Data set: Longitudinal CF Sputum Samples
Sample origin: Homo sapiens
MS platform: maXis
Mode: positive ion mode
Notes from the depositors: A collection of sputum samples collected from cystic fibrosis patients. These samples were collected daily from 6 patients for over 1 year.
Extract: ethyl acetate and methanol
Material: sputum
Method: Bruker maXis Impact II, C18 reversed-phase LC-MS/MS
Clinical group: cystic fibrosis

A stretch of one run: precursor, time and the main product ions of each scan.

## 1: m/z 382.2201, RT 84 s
1) 129.101 100
2) 84.077 35
3) 204.133 27
4) 110.067 23
5) 113.067 21
6) 300.168 20
7) 156.075 18
8) 186.125 18
9) 102.051 18
10) 130.047 17

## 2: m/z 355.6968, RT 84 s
1) 129.100 100
2) 84.077 33
3) 110.067 27
4) 240.135 22
5) 70.060 16
6) 215.137 10
7) 101.104 8
8) 116.068 8
9) 84.038 8
10) 120.079 8

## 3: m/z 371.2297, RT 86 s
1) 197.127 100
2) 84.077 91
3) 130.084 89
4) 86.093 89
5) 129.099 67
6) 371.232 66
7) 110.067 50
8) 147.111 49
9) 70.059 26
10) 129.064 22

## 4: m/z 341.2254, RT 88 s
1) 110.068 100
2) 280.167 24
3) 185.127 14
4) 274.215 14
5) 276.168 12
6) 84.078 11
7) 84.040 10
8) 236.180 10
9) 129.104 9
10) 315.202 8

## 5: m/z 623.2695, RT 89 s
1) 540.006 100
2) 355.164 61
3) 129.098 50
4) 240.135 50
5) 558.016 50
6) 623.267 43
7) 442.195 36
8) 254.113 33
9) 351.963 29
10) 337.149 27

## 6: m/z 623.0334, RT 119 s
1) 540.010 100
2) 623.030 83
3) 558.018 67
4) 475.991 32

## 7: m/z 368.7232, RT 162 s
1) 129.099 100
2) 70.061 38
3) 226.156 34
4) 84.076 34
5) 244.166 23
6) 110.069 14
7) 147.110 14
8) 141.100 13
9) 199.106 9
10) 102.053 9

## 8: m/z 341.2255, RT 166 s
1) 110.068 100
2) 185.126 15
3) 84.077 15
4) 280.165 12
5) 274.215 8
6) 70.059 8
7) 83.056 7
8) 315.204 7
9) 281.171 7
10) 113.067 6

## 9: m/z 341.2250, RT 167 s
1) 110.068 100
2) 84.076 18
3) 280.164 17
4) 185.127 12
5) 70.062 10
6) 86.092 9
7) 297.194 8
8) 111.072 8
9) 129.099 7
10) 83.055 7

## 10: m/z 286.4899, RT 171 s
1) 124.085 100
2) 129.100 74
3) 84.076 72
4) 86.093 43
5) 136.074 35
6) 235.118 32
7) 227.112 26
8) 70.061 23
9) 110.067 18
10) 190.095 18

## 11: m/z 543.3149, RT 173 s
1) 543.315 100
2) 248.161 43
3) 147.110 42
4) 129.099 37
5) 130.084 24
6) 86.092 18
7) 110.069 17
8) 244.131 16
9) 197.130 16
10) 525.307 13

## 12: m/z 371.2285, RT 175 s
1) 129.100 100
2) 84.077 39
3) 120.079 32
4) 110.069 14
5) 84.040 12
6) 227.114 11
7) 240.135 10
8) 130.104 10
9) 371.228 10
10) 147.110 9

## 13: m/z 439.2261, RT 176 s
1) 110.068 100
2) 215.139 53
3) 70.060 30
4) 199.106 29
5) 143.116 28
6) 354.171 24
7) 72.076 24
8) 267.109 23
9) 356.148 22
10) 396.154 21

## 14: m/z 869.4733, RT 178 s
1) 869.475 100
2) 325.186 31
3) 244.166 25
4) 568.347 20
5) 358.208 15
6) 626.311 15
7) 569.348 13
8) 551.317 13
9) 326.193 11
10) 302.138 10

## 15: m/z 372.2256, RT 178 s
1) 129.100 100
2) 84.076 32
3) 86.092 31
4) 110.068 18
5) 240.132 17
6) 158.091 11
7) 229.117 11
8) 120.078 10
9) 113.069 9
10) 183.110 9

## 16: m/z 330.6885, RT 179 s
1) 120.078 100
2) 129.100 47
3) 110.067 41
4) 84.077 36
5) 86.092 30
6) 201.122 23
7) 136.073 22
8) 147.111 20
9) 197.105 18
10) 217.132 15

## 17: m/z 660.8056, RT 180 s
1) 129.100 100
2) 244.132 19
3) 258.139 16
4) 213.089 14
5) 130.084 14
6) 226.120 13
7) 86.091 12
8) 217.117 12
9) 229.152 12
10) 296.124 11

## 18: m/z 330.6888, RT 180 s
1) 120.078 100
2) 86.092 34
3) 129.099 30
4) 201.123 28
5) 110.068 23
6) 70.060 19
7) 197.105 19
8) 141.102 17
9) 136.071 17
10) 84.075 15

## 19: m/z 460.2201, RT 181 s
1) 120.078 100
2) 70.061 22
3) 129.100 22
4) 229.154 18
5) 86.091 16
6) 215.140 14
7) 110.068 12
8) 414.250 11
9) 343.210 11
10) 72.075 11

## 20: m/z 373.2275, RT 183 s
1) 129.100 100
2) 86.092 37
3) 84.077 33
4) 201.123 25
5) 240.133 18
6) 110.069 17
7) 116.069 17
8) 260.200 12
9) 136.074 11
10) 120.077 11

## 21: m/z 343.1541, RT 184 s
1) 110.068 100
2) 86.092 62
3) 129.099 30
4) 70.061 15
5) 84.075 13
6) 156.073 12
7) 120.074 11
8) 111.073 11
9) 201.121 10
10) 83.056 10

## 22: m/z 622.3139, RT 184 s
1) 203.101 100
2) 129.100 36
3) 70.060 29
4) 231.096 24
5) 86.093 19
6) 230.116 19
7) 540.008 18
8) 415.971 14
9) 240.136 14
10) 84.041 13

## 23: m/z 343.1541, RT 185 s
1) 110.068 100
2) 86.093 40
3) 156.074 29
4) 84.076 28
5) 84.040 22
6) 129.100 21
7) 102.052 18
8) 70.060 15
9) 130.085 12
10) 147.112 12

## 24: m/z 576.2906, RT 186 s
1) 110.068 100
2) 129.099 42
3) 348.169 34
4) 147.109 24
5) 321.177 24
6) 130.083 23
7) 371.156 23
8) 84.076 22
9) 86.092 22
10) 213.086 21

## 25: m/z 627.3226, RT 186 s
1) 129.100 100
2) 483.222 39
3) 84.077 35
4) 313.189 31
5) 216.136 30
6) 561.286 28
7) 465.210 20
8) 442.233 19
9) 110.067 18
10) 466.193 15

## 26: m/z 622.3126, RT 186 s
1) 203.102 100
2) 129.099 37
3) 231.101 27
4) 70.060 26
5) 540.011 15
6) 219.115 13
7) 86.093 13
8) 195.078 12
9) 204.104 12
10) 359.158 11

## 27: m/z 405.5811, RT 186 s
1) 129.101 100
2) 84.076 64
3) 120.078 63
4) 86.092 57
5) 70.059 39
6) 110.067 37
7) 136.074 23
8) 115.085 20
9) 197.165 18
10) 227.101 17

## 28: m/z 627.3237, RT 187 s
1) 129.101 100
2) 561.288 54
3) 84.076 44
4) 483.221 41
5) 231.096 38
6) 313.188 35
7) 216.134 23
8) 86.093 23
9) 70.059 23
10) 442.237 22

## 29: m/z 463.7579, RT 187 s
1) 215.138 100
2) 70.060 42
3) 86.091 32
4) 129.100 24
5) 120.078 24
6) 340.161 22
7) 173.127 20
8) 136.074 18
9) 110.067 18
10) 216.141 17

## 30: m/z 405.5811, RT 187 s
1) 129.100 100
2) 84.076 46
3) 86.092 27
4) 110.067 18
5) 136.073 17
6) 70.059 16
7) 120.076 16
8) 112.082 14
9) 74.055 12
10) 102.052 11

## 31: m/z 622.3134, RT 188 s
1) 203.102 100
2) 231.097 40
3) 70.060 33
4) 129.100 18
5) 204.103 15
6) 230.114 14
7) 101.068 13
8) 359.157 13
9) 185.090 11
10) 84.077 10

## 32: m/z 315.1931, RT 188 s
1) 110.067 100
2) 120.077 63
3) 129.100 59
4) 209.141 45
5) 86.092 42
6) 84.076 41
7) 164.117 36
8) 70.060 24
9) 84.040 20
10) 197.127 19

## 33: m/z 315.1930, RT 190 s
1) 110.067 100
2) 129.100 50
3) 120.078 47
4) 209.140 42
5) 86.091 34
6) 84.077 29
7) 84.040 20
8) 197.128 18
9) 164.116 18
10) 237.135 14

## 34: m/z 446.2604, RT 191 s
1) 203.102 100
2) 120.078 71
3) 86.092 49
4) 188.101 36
5) 198.086 34
6) 129.100 32
7) 171.075 25
8) 72.076 24
9) 70.059 23
10) 110.066 22

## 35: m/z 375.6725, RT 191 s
1) 129.101 100
2) 86.092 44
3) 110.069 36
4) 185.055 35
5) 120.078 32
6) 84.076 30
7) 240.133 29
8) 70.060 26
9) 260.200 22
10) 136.073 17

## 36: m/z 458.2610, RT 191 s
1) 215.138 100
2) 86.092 30
3) 70.060 22
4) 129.100 21
5) 272.164 20
6) 216.143 15
7) 110.066 10
8) 132.100 10
9) 84.077 9
10) 72.075 9

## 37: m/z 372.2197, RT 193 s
1) 129.099 100
2) 173.127 63
3) 229.153 38
4) 84.076 36
5) 86.092 36
6) 110.068 25
7) 70.060 22
8) 186.123 18
9) 102.050 10
10) 129.063 9

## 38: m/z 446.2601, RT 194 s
1) 120.078 100
2) 203.103 87
3) 72.076 58
4) 86.092 58
5) 198.088 53
6) 70.060 51
7) 173.127 42
8) 188.102 41
9) 143.079 36
10) 110.067 33

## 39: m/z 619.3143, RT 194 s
1) 435.191 100
2) 251.107 81
3) 268.130 78
4) 185.090 55
5) 189.085 42
6) 286.141 40
7) 338.140 35
8) 167.081 34
9) 86.092 33
10) 436.198 33

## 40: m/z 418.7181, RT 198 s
1) 187.143 100
2) 86.092 64
3) 129.098 37
4) 101.067 20
5) 143.115 18
6) 110.068 16
7) 102.051 15
8) 120.078 12
9) 74.056 12
10) 172.070 12

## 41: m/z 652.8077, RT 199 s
1) 129.099 100
2) 226.120 43
3) 84.076 33
4) 86.092 25
5) 544.211 25
6) 213.086 23
7) 215.136 14
8) 276.152 13
9) 136.072 13
10) 415.162 11

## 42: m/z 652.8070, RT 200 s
1) 129.099 100
2) 226.120 33
3) 84.076 32
4) 244.130 32
5) 544.203 31
6) 258.147 31
7) 344.128 27
8) 213.088 24
9) 415.163 22
10) 215.140 19

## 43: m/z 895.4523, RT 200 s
1) 693.358 100
2) 895.451 80
3) 203.103 61
4) 483.223 60
5) 665.369 51
6) 676.330 43
7) 580.274 41
8) 694.356 33
9) 466.201 28
10) 465.216 27

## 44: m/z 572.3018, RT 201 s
1) 129.100 100
2) 187.108 67
3) 86.092 55
4) 70.060 49
5) 173.128 47
6) 203.102 44
7) 185.163 38
8) 230.116 31
9) 201.122 29
10) 72.076 28

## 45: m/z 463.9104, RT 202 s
1) 110.068 100
2) 215.138 70
3) 70.061 46
4) 86.092 36
5) 454.241 25
6) 201.123 24
7) 253.166 23
8) 112.083 23
9) 221.103 22
10) 102.051 21

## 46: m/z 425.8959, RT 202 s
1) 110.068 100
2) 381.225 67
3) 70.060 47
4) 215.138 44
5) 399.237 39
6) 86.093 28
7) 129.099 25
8) 84.077 23
9) 197.126 20
10) 102.052 19

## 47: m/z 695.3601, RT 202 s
1) 110.068 100
2) 215.139 91
3) 695.360 24
4) 169.097 17
5) 683.393 17
6) 102.052 15
7) 70.060 15
8) 481.216 12
9) 588.297 11
10) 216.098 10

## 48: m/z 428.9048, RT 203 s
1) 129.099 100
2) 110.068 85
3) 124.084 78
4) 86.092 57
5) 70.060 54
6) 215.139 53
7) 133.059 51
8) 381.224 41
9) 84.076 38
10) 197.127 32

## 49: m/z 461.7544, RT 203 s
1) 110.068 100
2) 215.139 57
3) 70.060 38
4) 86.092 34
5) 454.242 30
6) 136.073 24
7) 112.084 24
8) 253.166 22
9) 201.122 21
10) 102.051 19

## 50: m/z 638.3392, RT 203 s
1) 215.138 100
2) 110.068 75
3) 129.099 38
4) 638.334 37
5) 70.061 35
6) 216.141 18
7) 569.344 17
8) 120.077 16
9) 169.135 15
10) 531.280 13

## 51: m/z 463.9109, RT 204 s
1) 110.068 100
2) 215.139 56
3) 70.060 41
4) 86.092 40
5) 201.123 38
6) 136.073 30
7) 454.240 25
8) 253.166 21
9) 112.083 18
10) 102.052 17

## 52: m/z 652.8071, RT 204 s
1) 129.100 100
2) 226.118 30
3) 544.209 23
4) 213.087 22
5) 344.128 20
6) 276.155 19
7) 244.130 17
8) 652.805 16
9) 84.076 15
10) 258.148 14

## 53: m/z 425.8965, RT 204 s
1) 110.068 100
2) 381.226 65
3) 215.138 48
4) 399.238 40
5) 129.099 32
6) 112.083 32
7) 70.060 27
8) 86.092 25
9) 84.077 22
10) 253.166 21

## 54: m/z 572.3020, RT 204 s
1) 129.099 100
2) 203.103 82
3) 70.060 53
4) 216.133 51
5) 442.230 48
6) 231.097 43
7) 185.091 42
8) 240.134 39
9) 86.092 38
10) 230.112 35

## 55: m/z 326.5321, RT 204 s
1) 156.075 100
2) 86.092 99
3) 110.068 94
4) 129.099 46
5) 70.061 45
6) 155.080 31
7) 284.125 28
8) 187.070 24
9) 120.076 18
10) 200.139 16

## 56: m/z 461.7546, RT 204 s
1) 110.069 100
2) 86.091 93
3) 215.140 81
4) 201.122 56
5) 70.060 48
6) 136.075 38
7) 454.244 35
8) 120.077 34
9) 199.108 29
10) 129.101 29

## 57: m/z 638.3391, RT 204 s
1) 215.137 100
2) 110.068 48
3) 129.099 40
4) 86.092 32
5) 136.072 21
6) 70.060 17
7) 638.338 16
8) 364.199 16
9) 102.053 15
10) 84.078 14

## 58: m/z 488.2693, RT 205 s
1) 86.092 100
2) 201.123 88
3) 129.099 39
4) 147.073 37
5) 70.060 36
6) 229.119 34
7) 84.040 23
8) 183.111 22
9) 101.067 20
10) 110.067 20

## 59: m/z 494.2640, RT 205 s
1) 86.092 100
2) 136.073 76
3) 129.099 67
4) 201.121 55
5) 70.060 51
6) 166.085 39
7) 84.077 37
8) 120.077 37
9) 188.103 27
10) 268.141 26

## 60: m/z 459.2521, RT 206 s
1) 86.092 100
2) 201.122 68
3) 129.101 55
4) 229.118 32
5) 132.099 29
6) 70.061 27
7) 136.073 25
8) 72.076 22
9) 240.137 22
10) 173.126 21

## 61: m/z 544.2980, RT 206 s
1) 215.139 100
2) 173.126 58
3) 86.091 35
4) 201.123 27
5) 129.100 24
6) 110.068 21
7) 136.075 17
8) 70.060 17
9) 216.142 15
10) 229.118 14

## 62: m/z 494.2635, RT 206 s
1) 86.092 100
2) 136.073 67
3) 129.099 63
4) 120.078 43
5) 70.060 35
6) 183.111 32
7) 228.135 30
8) 363.167 27
9) 166.084 25
10) 201.123 25

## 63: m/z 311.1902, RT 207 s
1) 110.068 100
2) 235.118 73
3) 86.092 62
4) 166.059 35
5) 181.107 32
6) 207.122 31
7) 157.132 30
8) 209.103 27
9) 70.060 13
10) 162.099 11

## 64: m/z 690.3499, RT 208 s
1) 435.192 100
2) 185.127 51
3) 251.106 42
4) 185.091 37
5) 268.129 36
6) 157.132 32
7) 436.196 26
8) 189.086 19
9) 506.230 19
10) 167.079 19

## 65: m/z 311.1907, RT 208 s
1) 110.068 100
2) 235.118 74
3) 86.092 57
4) 166.060 35
5) 157.133 30
6) 181.108 25
7) 209.103 23
8) 207.122 18
9) 70.059 16
10) 129.099 13

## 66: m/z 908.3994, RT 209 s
1) 416.179 100
2) 380.148 31
3) 251.102 27
4) 223.108 25
5) 417.181 20
6) 213.085 15
7) 398.167 11
8) 529.259 10
9) 270.111 9
10) 399.149 8

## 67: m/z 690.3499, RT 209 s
1) 435.192 100
2) 185.127 59
3) 251.106 55
4) 268.130 42
5) 185.091 37
6) 157.132 34
7) 436.195 25
8) 70.061 24
9) 233.095 23
10) 157.096 23

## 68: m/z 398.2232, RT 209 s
1) 110.068 100
2) 86.092 77
3) 252.110 41
4) 224.115 27
5) 337.200 25
6) 365.194 15
7) 178.134 12
8) 195.086 11
9) 234.100 11
10) 167.094 11

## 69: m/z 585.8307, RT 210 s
1) 129.100 100
2) 84.076 45
3) 124.083 38
4) 215.140 32
5) 86.093 28
6) 548.283 23
7) 136.073 18
8) 229.152 18
9) 183.149 17
10) 70.061 16

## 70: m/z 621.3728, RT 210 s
1) 129.100 100
2) 86.092 89
3) 235.121 70
4) 70.060 59
5) 201.121 53
6) 136.072 48
7) 215.142 45
8) 187.105 35
9) 120.079 35
10) 166.059 35

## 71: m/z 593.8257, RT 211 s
1) 229.119 100
2) 129.100 91
3) 84.076 87
4) 86.093 77
5) 84.040 65
6) 183.111 54
7) 101.067 50
8) 242.149 43
9) 72.076 35
10) 455.333 35

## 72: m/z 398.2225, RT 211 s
1) 110.068 100
2) 86.092 75
3) 252.109 53
4) 337.198 32
5) 224.114 23
6) 365.192 20
7) 167.091 19
8) 178.133 18
9) 234.098 14
10) 195.088 13

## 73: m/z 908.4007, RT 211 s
1) 416.179 100
2) 380.144 33
3) 251.101 26
4) 223.108 19
5) 417.181 19
6) 270.111 11
7) 398.168 10
8) 204.098 10
9) 381.149 10
10) 319.124 9

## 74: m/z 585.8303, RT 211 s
1) 129.100 100
2) 136.073 32
3) 215.138 30
4) 86.092 30
5) 124.084 29
6) 120.078 28
7) 84.077 26
8) 247.143 22
9) 183.149 22
10) 209.103 18

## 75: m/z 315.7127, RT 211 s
1) 129.100 100
2) 86.091 54
3) 186.122 22
4) 84.078 17
5) 120.077 15
6) 185.128 14
7) 285.190 14
8) 267.180 10
9) 170.059 9
10) 215.143 9

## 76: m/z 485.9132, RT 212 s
1) 86.092 100
2) 484.314 50
3) 147.112 43
4) 130.084 41
5) 129.100 38
6) 84.040 32
7) 260.196 29
8) 110.067 28
9) 197.129 28
10) 120.078 26

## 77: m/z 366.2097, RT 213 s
1) 129.100 100
2) 86.092 79
3) 173.128 78
4) 159.089 57
5) 217.118 50
6) 120.078 46
7) 84.076 38
8) 186.122 28
9) 201.122 25
10) 170.060 20

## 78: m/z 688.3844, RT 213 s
1) 387.226 100
2) 474.258 62
3) 199.107 43
4) 286.140 30
5) 187.144 29
6) 185.088 28
7) 215.141 28
8) 268.130 28
9) 388.228 27
10) 173.093 27

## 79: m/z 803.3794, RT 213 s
1) 415.256 100
2) 311.136 88
3) 245.076 79
4) 242.113 75
5) 668.286 74
6) 555.207 65
7) 424.219 61
8) 573.217 61
9) 185.092 59
10) 224.102 53

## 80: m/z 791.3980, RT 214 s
1) 435.191 100
2) 286.176 48
3) 173.090 34
4) 251.107 23
5) 436.194 23
6) 506.230 17
7) 268.129 17
8) 357.213 15
9) 286.142 13
10) 185.091 13

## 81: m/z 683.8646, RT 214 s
1) 129.100 100
2) 313.187 41
3) 674.370 38
4) 483.223 37
5) 387.222 36
6) 543.276 29
7) 683.861 28
8) 466.195 27
9) 675.371 25
10) 465.211 24

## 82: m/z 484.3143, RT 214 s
1) 86.092 100
2) 147.111 73
3) 484.315 73
4) 129.099 52
5) 130.084 44
6) 197.128 33
7) 260.197 30
8) 84.076 29
9) 132.074 28
10) 120.078 24

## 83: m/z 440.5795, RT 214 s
1) 120.078 100
2) 215.139 78
3) 86.092 70
4) 129.101 65
5) 70.060 45
6) 84.076 34
7) 187.146 25
8) 229.155 25
9) 136.074 23
10) 110.069 17

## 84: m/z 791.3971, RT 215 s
1) 435.193 100
2) 286.177 47
3) 173.091 44
4) 251.106 23
5) 436.195 22
6) 268.129 19
7) 185.091 19
8) 86.092 19
9) 286.141 17
10) 506.227 16

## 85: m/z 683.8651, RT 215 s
1) 129.099 100
2) 483.222 54
3) 674.373 45
4) 313.190 35
5) 442.230 33
6) 466.196 25
7) 216.136 23
8) 84.076 23
9) 465.209 21
10) 233.151 19

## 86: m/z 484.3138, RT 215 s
1) 86.092 100
2) 147.111 87
3) 129.100 66
4) 484.312 59
5) 197.126 47
6) 84.077 45
7) 130.083 41
8) 260.197 33
9) 110.068 29
10) 132.075 27

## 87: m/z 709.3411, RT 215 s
1) 316.114 100
2) 136.073 80
3) 300.157 78
4) 429.199 75
5) 171.110 68
6) 187.071 66
7) 281.148 56
8) 102.051 49
9) 259.092 44
10) 265.118 30

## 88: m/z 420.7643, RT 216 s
1) 86.092 100
2) 284.125 99
3) 155.080 63
4) 199.180 37
5) 70.060 35
6) 218.149 26
7) 129.099 25
8) 397.211 25
9) 147.112 19
10) 300.156 17

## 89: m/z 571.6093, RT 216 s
1) 229.155 100
2) 70.060 47
3) 129.100 43
4) 136.073 40
5) 86.092 35
6) 245.075 32
7) 267.115 32
8) 145.061 31
9) 215.139 30
10) 155.080 30

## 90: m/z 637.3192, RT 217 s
1) 215.138 100
2) 136.073 89
3) 171.111 83
4) 201.122 59
5) 110.069 50
6) 279.099 48
7) 235.144 46
8) 86.091 45
9) 143.115 41
10) 356.146 39

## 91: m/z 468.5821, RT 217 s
1) 229.155 100
2) 110.067 79
3) 86.092 70
4) 70.062 43
5) 129.100 40
6) 136.073 35
7) 227.103 30
8) 102.050 28
9) 84.077 26
10) 132.098 24

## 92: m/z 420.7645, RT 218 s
1) 86.092 100
2) 284.124 71
3) 155.080 46
4) 129.099 28
5) 143.115 26
6) 199.181 23
7) 218.151 21
8) 70.060 19
9) 256.128 16
10) 397.213 15

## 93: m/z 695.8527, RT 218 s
1) 229.154 100
2) 468.248 73
3) 240.133 65
4) 339.204 50
5) 321.194 40
6) 244.093 40
7) 155.079 38
8) 351.165 34
9) 216.099 31
10) 129.100 27

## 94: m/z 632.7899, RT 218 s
1) 279.135 100
2) 136.073 95
3) 86.091 41
4) 187.105 41
5) 272.120 36
6) 273.135 34
7) 70.061 32
8) 215.139 31
9) 201.121 30
10) 235.146 26

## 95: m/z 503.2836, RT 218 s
1) 86.092 100
2) 129.099 37
3) 136.073 31
4) 120.078 30
5) 84.075 27
6) 70.060 24
7) 316.117 22
8) 84.040 22
9) 201.125 21
10) 200.139 21

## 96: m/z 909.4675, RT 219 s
1) 342.130 100
2) 413.168 83
3) 240.134 51
4) 431.178 37
5) 215.139 37
6) 360.141 35
7) 479.262 25
8) 408.225 22
9) 695.377 22
10) 169.097 22

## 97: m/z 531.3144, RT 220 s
1) 86.092 100
2) 185.165 53
3) 136.074 43
4) 129.099 40
5) 110.068 38
6) 70.059 35
7) 199.179 30
8) 213.159 30
9) 215.139 30
10) 173.091 28

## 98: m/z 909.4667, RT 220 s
1) 342.130 100
2) 413.167 76
3) 240.134 53
4) 215.138 41
5) 169.095 31
6) 360.141 28
7) 431.179 28
8) 259.093 24
9) 426.238 22
10) 408.228 22

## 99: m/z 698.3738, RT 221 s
1) 155.080 100
2) 252.134 72
3) 127.083 57
4) 323.208 27
5) 229.155 24
6) 129.100 19
7) 70.061 19
8) 169.131 16
9) 698.380 16
10) 351.208 16

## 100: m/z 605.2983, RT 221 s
1) 229.119 100
2) 86.092 87
3) 230.077 75
4) 343.162 70
5) 120.077 46
6) 200.139 45
7) 201.123 38
8) 169.094 34
9) 215.140 33
10) 219.148 32

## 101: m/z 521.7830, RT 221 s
1) 136.073 100
2) 86.092 70
3) 246.134 42
4) 124.083 37
5) 281.126 30
6) 120.076 27
7) 157.130 20
8) 129.098 19
9) 70.061 18
10) 338.147 18

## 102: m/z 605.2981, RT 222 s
1) 86.092 100
2) 229.118 93
3) 343.162 73
4) 230.077 56
5) 200.139 45
6) 201.123 45
7) 159.090 31
8) 129.100 24
9) 87.051 22
10) 120.078 21

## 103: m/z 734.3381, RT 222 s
1) 129.100 100
2) 240.133 36
3) 226.118 23
4) 294.181 23
5) 244.132 17
6) 84.076 14
7) 734.344 12
8) 215.140 12
9) 360.125 11
10) 560.200 11

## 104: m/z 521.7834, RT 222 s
1) 136.073 100
2) 86.092 47
3) 124.084 41
4) 246.132 23
5) 209.102 23
6) 201.122 21
7) 70.060 20
8) 129.099 17
9) 72.076 17
10) 157.132 17

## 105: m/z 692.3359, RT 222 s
1) 215.139 100
2) 342.130 52
3) 260.089 35
4) 86.092 32
5) 345.177 31
6) 229.155 29
7) 241.082 29
8) 70.060 22
9) 413.165 22
10) 298.139 21

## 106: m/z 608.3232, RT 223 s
1) 159.089 100
2) 234.109 64
3) 147.074 47
4) 173.128 38
5) 129.099 34
6) 130.047 32
7) 86.092 27
8) 298.154 24
9) 169.132 23
10) 136.073 23

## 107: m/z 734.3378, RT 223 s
1) 129.099 100
2) 84.077 29
3) 226.118 24
4) 240.134 23
5) 294.182 22
6) 560.209 16
7) 258.147 12
8) 130.102 12
9) 360.124 12
10) 86.093 11

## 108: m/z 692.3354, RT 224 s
1) 215.138 100
2) 342.130 62
3) 86.091 30
4) 129.098 24
5) 102.052 24
6) 213.087 24
7) 413.166 22
8) 141.100 19
9) 136.074 19
10) 212.104 19

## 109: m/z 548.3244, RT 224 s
1) 173.091 100
2) 302.135 75
3) 86.092 53
4) 145.095 47
5) 215.140 43
6) 129.101 31
7) 201.124 27
8) 136.075 22
9) 197.125 22
10) 84.040 21

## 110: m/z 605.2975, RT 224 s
1) 159.091 100
2) 234.108 75
3) 147.074 50
4) 173.128 50
5) 129.099 35
6) 130.048 32
7) 201.125 29
8) 217.082 29
9) 315.184 24
10) 70.059 22

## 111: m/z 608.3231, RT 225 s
1) 159.090 100
2) 234.108 65
3) 173.127 58
4) 147.074 54
5) 130.048 40
6) 129.100 30
7) 86.092 30
8) 217.082 29
9) 70.060 29
10) 298.158 26

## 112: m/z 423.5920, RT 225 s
1) 129.099 100
2) 186.123 57
3) 84.076 52
4) 86.093 38
5) 285.193 34
6) 120.076 33
7) 70.060 29
8) 110.067 23
9) 370.282 20
10) 227.102 20

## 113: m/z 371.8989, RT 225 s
1) 86.092 100
2) 143.115 63
3) 129.099 55
4) 215.137 34
5) 197.128 23
6) 120.078 22
7) 136.073 20
8) 70.059 19
9) 292.166 18
10) 253.167 18

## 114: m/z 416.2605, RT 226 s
1) 86.092 100
2) 355.283 99
3) 156.074 97
4) 110.068 71
5) 129.099 68
6) 383.279 59
7) 270.193 51
8) 70.060 44
9) 284.125 41
10) 242.198 41

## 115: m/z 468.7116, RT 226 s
1) 159.090 100
2) 170.059 69
3) 129.099 63
4) 132.078 37
5) 130.063 27
6) 84.077 24
7) 104.050 18
8) 240.134 18
9) 86.092 17
10) 190.068 17

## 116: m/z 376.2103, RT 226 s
1) 86.093 100
2) 215.137 39
3) 243.135 38
4) 197.130 34
5) 132.099 33
6) 110.067 30
7) 70.060 25
8) 102.051 23
9) 120.078 20
10) 129.101 15

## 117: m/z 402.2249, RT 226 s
1) 173.127 100
2) 86.093 64
3) 254.162 54
4) 237.134 32
5) 185.103 32
6) 70.059 27
7) 120.077 23
8) 203.106 22
9) 129.101 21
10) 201.123 20

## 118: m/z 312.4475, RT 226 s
1) 120.078 100
2) 86.092 44
3) 156.075 44
4) 110.068 41
5) 129.100 34
6) 242.197 30
7) 270.193 29
8) 70.061 29
9) 157.107 23
10) 155.079 17
